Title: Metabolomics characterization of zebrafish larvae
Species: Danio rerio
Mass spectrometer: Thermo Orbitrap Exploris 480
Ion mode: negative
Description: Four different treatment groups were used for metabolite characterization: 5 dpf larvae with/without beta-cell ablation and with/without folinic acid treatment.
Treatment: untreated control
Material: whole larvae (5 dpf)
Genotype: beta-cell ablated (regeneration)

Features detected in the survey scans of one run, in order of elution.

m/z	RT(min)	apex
260.104	6.38	4.2e5
161.046	6.38	3.3e5
305.081	6.38	2.7e5
240.993	6.38	1.4e5
287.037	6.38	1.1e5
219.955	6.38	8.1e4
341.054	6.38	8.0e4
278.114	6.38	7.1e4
251.082	6.38	5.9e4
280.031	6.38	5.6e4
311.089	6.38	5.4e4
121.037	6.39	3.6e5
297.090	6.39	2.8e5
325.060	6.39	2.2e5
264.051	6.39	1.7e5
221.958	6.39	1.6e5
319.097	6.39	1.4e5
283.069	6.39	8.4e4
261.041	6.39	8.1e4
122.037	6.39	7.2e4
218.964	6.39	6.5e4
307.049	6.39	6.2e4
236.953	6.39	5.6e4
296.152	6.39	5.5e4
158.939	6.39	5.5e4
281.029	6.40	8.3e4
202.091	6.40	6.4e4
202.066	6.40	6.4e4
309.019	6.40	5.9e4
88.004	6.41	3.5e5
116.929	6.41	3.2e5
255.009	6.41	5.8e4
231.135	6.43	3.3e5
201.125	6.43	3.1e5
223.002	6.43	1.4e5
121.016	6.43	5.9e4
235.109	6.43	5.5e4
203.067	6.44	4.4e5
280.086	6.44	2.8e5
223.028	6.44	1.2e5
173.057	6.44	1.1e5
239.044	6.44	7.9e4
304.138	6.44	7.4e4
187.072	6.46	5.4e5
116.929	6.46	3.1e5
196.090	6.48	2.4e5
276.078	6.49	4.6e5
290.945	6.49	4.4e5
132.868	6.49	1.6e5
300.136	6.49	1.6e5
134.865	6.49	1.1e5
271.087	6.49	9.5e4
244.130	6.49	8.7e4
211.002	6.49	6.5e4
136.863	6.49	5.4e4
275.075	6.49	5.4e4
346.089	6.51	6.0e5
313.060	6.51	5.9e5
174.017	6.51	5.3e5
281.095	6.51	4.2e5
142.999	6.51	3.4e5
115.004	6.51	2.2e5
295.049	6.51	2.1e5
226.012	6.51	2.0e5
274.950	6.51	1.5e5
179.038	6.51	1.2e5
236.005	6.51	8.1e4
71.014	6.51	6.3e4
123.902	6.52	1.9e5
202.091	6.52	5.3e4
294.064	6.54	7.2e4
254.015	6.55	1.9e5
376.122	6.55	1.6e5
217.119	6.55	8.1e4
93.009	6.56	4.2e5
133.016	6.56	3.3e5
271.106	6.56	2.1e5
151.040	6.56	1.5e5
218.030	6.56	1.4e5
125.900	6.56	1.0e5
144.923	6.56	7.2e4
301.092	6.56	6.8e4
196.048	6.56	6.0e4
323.073	6.56	5.9e4
280.092	6.56	5.5e4
160.044	6.57	1.6e5
758.209	6.57	9.0e4
229.997	6.57	8.1e4
228.009	6.57	7.7e4
186.019	6.57	5.9e4
242.991	6.57	5.8e4
88.004	6.58	4.2e5
355.162	6.58	1.8e5
273.942	6.58	5.6e4
387.113	6.60	3.9e5
210.088	6.60	3.5e5
258.071	6.60	1.2e5
233.093	6.60	1.1e5
89.024	6.61	5.6e5
127.001	6.61	2.6e5
183.035	6.61	2.2e5
205.035	6.61	1.5e5
441.081	6.61	1.4e5
172.994	6.61	6.2e4
358.119	6.62	8.6e4
304.034	6.62	8.1e4
152.124	6.63	1.1e5
273.109	6.64	2.7e5
173.057	6.64	1.2e5
819.384	6.64	1.1e5
400.115	6.64	8.0e4
159.030	6.64	7.5e4
285.086	6.64	7.4e4
126.965	6.65	5.2e5
139.026	6.65	2.9e5
179.040	6.65	1.8e5
357.082	6.65	1.3e5
271.070	6.65	1.3e5
304.066	6.65	1.1e5
202.044	6.65	7.3e4
214.014	6.65	6.2e4
88.040	6.65	6.1e4
89.024	6.66	4.6e5
415.123	6.66	3.2e5
237.076	6.66	1.9e5
299.072	6.66	1.6e5
290.020	6.66	1.3e5
91.004	6.66	1.1e5
344.040	6.66	1.0e5
419.118	6.66	9.6e4
204.080	6.66	8.0e4
183.029	6.66	7.7e4
272.056	6.68	1.7e5
164.061	6.68	8.5e4
154.026	6.68	8.4e4
216.114	6.68	7.0e4
473.165	6.69	4.7e5
495.148	6.69	1.1e5
462.151	6.69	1.0e5
318.082	6.69	8.8e4
274.053	6.69	6.0e4
88.004	6.70	4.6e5
93.009	6.70	3.1e5
232.059	6.70	1.9e5
159.066	6.70	1.6e5
302.107	6.70	9.9e4
98.079	6.70	6.9e4
441.100	6.70	5.7e4
172.070	6.71	2.7e5
243.068	6.71	2.3e5
260.060	6.71	2.1e5
174.099	6.71	2.0e5
195.992	6.71	1.3e5
190.081	6.71	1.2e5
100.934	6.71	1.2e5
386.120	6.71	1.1e5
173.082	6.71	1.0e5
714.191	6.71	9.1e4
294.038	6.71	8.4e4
165.068	6.71	8.4e4
193.056	6.71	7.3e4
147.045	6.72	5.4e5
146.046	6.72	2.8e5
201.004	6.72	1.9e5
178.053	6.72	1.6e5
246.075	6.72	1.3e5
423.140	6.72	1.2e5
157.014	6.72	1.2e5
152.060	6.72	1.0e5
417.139	6.72	9.9e4
248.060	6.72	9.5e4
305.045	6.72	9.3e4
351.132	6.72	9.0e4
225.058	6.72	8.5e4
314.019	6.72	6.6e4
173.004	6.72	6.3e4
236.953	6.72	5.9e4
125.024	6.72	5.9e4
229.059	6.72	5.7e4
301.098	6.73	2.8e5
317.073	6.73	2.1e5
517.205	6.73	1.9e5
169.081	6.73	1.7e5
219.015	6.73	1.4e5
188.972	6.73	1.1e5
215.067	6.73	7.8e4
192.067	6.73	7.3e4
196.994	6.73	6.6e4
93.009	6.74	2.8e5
250.058	6.75	4.7e5
116.929	6.75	4.5e5
147.030	6.75	3.2e5
227.140	6.75	1.5e5
171.066	6.75	1.5e5
502.157	6.75	1.4e5
201.077	6.75	1.3e5
91.004	6.75	1.2e5
317.092	6.75	1.0e5
328.188	6.75	7.4e4
320.063	6.75	5.7e4
